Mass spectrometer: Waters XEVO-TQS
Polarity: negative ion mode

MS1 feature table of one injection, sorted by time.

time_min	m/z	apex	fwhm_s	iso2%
6.02	310.429	1.9e6	16	-
6.02	127.652	1.7e6	18	-
6.02	299.034	1.4e6	45	-
6.02	399.219	1.2e6	32	-
6.06	146.987	2.1e6	32	-
6.06	303.131	1.8e6	45	-
6.11	127.781	2.1e6	61	-
6.11	299.162	1.6e6	13	-
6.19	305.180	1.9e6	24	-
6.19	217.859	1.6e6	11	-
6.24	212.225	2.1e6	16	-
6.24	292.184	1.9e6	32	-
6.24	221.636	1.2e6	24	-
6.28	295.129	2.2e6	26	-
6.28	151.277	2.0e6	45	-
6.28	311.582	1.4e6	24	-
6.28	150.637	1.4e6	11	-
6.28	284.502	1.3e6	24	-
6.32	174.901	2.0e6	53	-
6.32	297.306	1.9e6	53	-
6.32	172.980	1.7e6	45	-
6.32	126.244	1.7e6	84	-
6.32	119.137	1.7e6	13	-
6.32	224.069	1.6e6	13	-
6.37	450.814	1.6e6	24	-
6.41	147.051	1.8e6	29	-
6.41	146.603	1.4e6	16	-
6.46	294.169	1.5e6	26	-
6.50	120.930	2.0e6	32	-
6.50	215.234	2.0e6	21	-
6.50	311.518	1.7e6	66	-
6.54	298.842	2.0e6	50	-
6.54	477.763	1.9e6	26	-
6.54	165.298	1.5e6	40	-
6.54	58.442	1.5e6	32	-
6.54	284.566	1.4e6	34	-
6.54	174.517	1.3e6	11	-
6.54	326.305	1.1e6	47	-
6.54	119.073	1.0e6	21	-
6.59	174.645	2.0e6	71	-
6.59	221.316	1.8e6	18	-
6.59	146.795	1.3e6	26	-
6.59	478.723	1.1e6	21	-
6.63	305.372	2.1e6	76	-
6.63	296.282	2.0e6	82	-
6.68	217.923	1.8e6	50	-
6.68	173.108	1.7e6	26	-
6.68	311.774	1.2e6	26	-
6.72	207.360	2.1e6	58	-
6.72	324.513	1.9e6	40	-
6.72	255.694	1.8e6	90	-
6.72	293.145	1.4e6	16	-
6.72	450.878	1.3e6	26	-
6.76	223.365	2.0e6	26	-
6.76	304.092	1.9e6	42	-
6.76	314.206	1.8e6	24	-
6.76	255.886	1.8e6	26	-
6.76	478.595	1.6e6	29	-
6.76	210.817	1.1e6	26	-
6.81	301.851	1.8e6	47	-
6.81	312.094	1.5e6	45	-
6.81	305.308	1.3e6	37	-
6.81	137.064	1.3e6	32	-
6.81	218.691	1.3e6	18	-
6.81	120.738	1.2e6	24	-
6.85	256.270	1.8e6	50	-
6.85	314.910	1.7e6	34	-
6.85	175.221	1.5e6	26	-
6.85	326.113	1.4e6	37	-
6.85	284.502	1.4e6	32	-
6.85	121.122	1.2e6	18	-
6.85	213.249	1.2e6	32	-
6.90	312.926	1.9e6	84	-
6.90	119.009	1.8e6	53	-
6.90	120.994	9.7e5	21	-
6.94	478.531	2.2e6	42	-
6.94	115.360	1.9e6	47	-
6.94	211.201	1.2e6	24	-
6.98	174.773	2.0e6	21	-
6.98	338.597	1.9e6	21	-
6.98	450.750	1.6e6	37	-
7.03	314.847	2.1e6	34	-
7.03	297.370	1.4e6	18	-
7.03	255.758	1.3e6	34	-
7.03	218.243	1.2e6	13	-
7.07	146.731	2.0e6	40	-
7.07	146.859	1.7e6	95	-
7.07	339.557	1.5e6	37	-
7.12	292.249	1.9e6	71	-
7.12	95.256	1.7e6	29	-
7.16	124.259	1.7e6	98	-
7.16	194.748	1.4e6	21	-
7.16	119.201	1.3e6	11	-
7.16	127.909	1.1e6	29	-
7.16	204.927	9.7e5	16	-
7.20	128.165	1.6e6	18	-
7.20	256.462	1.5e6	55	-
7.20	221.700	1.4e6	32	-
7.29	223.621	2.1e6	13	-
7.29	296.474	1.9e6	63	-
7.29	314.718	1.7e6	18	-
7.29	118.753	1.7e6	26	-
7.29	136.872	1.4e6	32	-
7.29	255.950	1.1e6	29	-
7.34	301.531	2.1e6	153	-
7.34	223.365	1.4e6	18	-
7.34	137.128	1.1e6	24	-
7.38	223.813	1.6e6	29	-
7.38	127.781	1.5e6	21	-
7.38	477.763	1.2e6	18	-
7.42	301.595	2.2e6	53	-
7.42	115.360	2.0e6	16	-
7.42	58.442	1.7e6	47	-
7.42	179.318	1.7e6	45	-
7.42	174.709	1.7e6	24	-
7.47	339.685	1.9e6	32	-
7.47	147.051	1.8e6	34	-
7.47	477.891	1.5e6	32	-
7.51	212.225	1.5e6	24	-
7.51	120.930	1.5e6	24	-
7.51	310.493	1.4e6	18	-
7.60	292.441	2.1e6	53	-
7.60	172.596	2.0e6	50	-
7.60	314.398	1.7e6	42	-
7.60	284.438	1.7e6	13	-
7.60	314.590	1.7e6	53	-
7.60	301.275	1.3e6	16	-
7.64	164.465	1.7e6	16	-
7.64	204.799	1.4e6	37	-
7.64	146.667	1.2e6	16	-
7.73	164.529	1.9e6	87	-
7.73	305.628	1.9e6	53	-
7.73	154.798	1.5e6	34	-
7.73	118.625	1.3e6	21	-
7.77	215.234	1.7e6	24	-
7.77	301.851	1.4e6	71	-
7.77	127.909	1.3e6	26	-
7.82	118.817	1.9e6	34	-
7.82	478.403	1.8e6	26	-
7.86	179.190	2.0e6	45	-
7.86	265.105	1.6e6	55	-
7.86	134.759	1.6e6	16	-
7.86	305.948	1.6e6	47	-
7.86	255.630	1.4e6	34	-
7.91	314.847	2.0e6	24	-
7.91	223.429	1.8e6	90	-
7.91	293.145	1.5e6	34	-
7.95	314.462	1.7e6	95	-
7.95	392.433	1.3e6	21	-
7.99	294.233	2.0e6	61	-
7.99	232.583	1.9e6	47	-
7.99	121.122	1.7e6	13	-
7.99	179.254	1.6e6	34	-
7.99	154.542	1.2e6	32	-
8.04	164.465	1.1e6	47	-
8.08	121.186	1.8e6	32	-
8.08	293.273	1.7e6	18	-
8.08	301.787	1.7e6	87	-
8.08	450.494	1.6e6	26	-
8.08	140.521	1.4e6	24	-
8.08	125.412	1.4e6	66	-
8.08	312.094	1.3e6	47	-
8.08	293.209	9.4e5	29	-
8.13	314.654	1.2e6	16	-
8.13	178.614	1.2e6	37	-
8.13	232.967	1.1e6	29	-
8.17	301.595	1.9e6	40	-
8.17	305.820	1.8e6	29	-
8.17	301.339	1.8e6	29	-
8.21	303.516	2.0e6	47	-
8.21	326.177	1.7e6	45	-
8.21	449.853	1.7e6	24	-
8.21	301.211	1.5e6	26	-
8.21	284.310	1.4e6	18	-
8.21	118.689	1.3e6	18	-
8.26	305.564	1.8e6	40	-
8.26	120.994	1.3e6	18	-
8.26	179.318	1.2e6	21	-
8.26	127.845	1.1e6	16	-
8.30	137.064	1.8e6	18	-
8.30	312.862	1.5e6	26	-
8.30	137.000	1.0e6	24	-
8.35	150.893	1.2e6	26	-
8.35	207.424	1.1e6	24	-
8.35	216.322	9.9e5	21	-
8.35	255.950	9.5e5	24	-
8.35	78.610	8.4e5	21	-
8.39	283.990	2.1e6	45	-
8.39	195.068	2.1e6	37	-
8.39	282.582	1.3e6	18	-
8.39	119.265	1.3e6	66	-
8.39	301.915	1.2e6	18	-
8.43	233.031	1.7e6	82	-
8.43	232.519	1.6e6	34	-
8.43	215.234	1.3e6	32	-
8.43	141.289	1.1e6	16	-
8.48	214.210	1.6e6	26	-
8.48	79.122	1.5e6	21	-
8.48	223.493	1.3e6	29	-
8.48	127.909	1.3e6	24	-
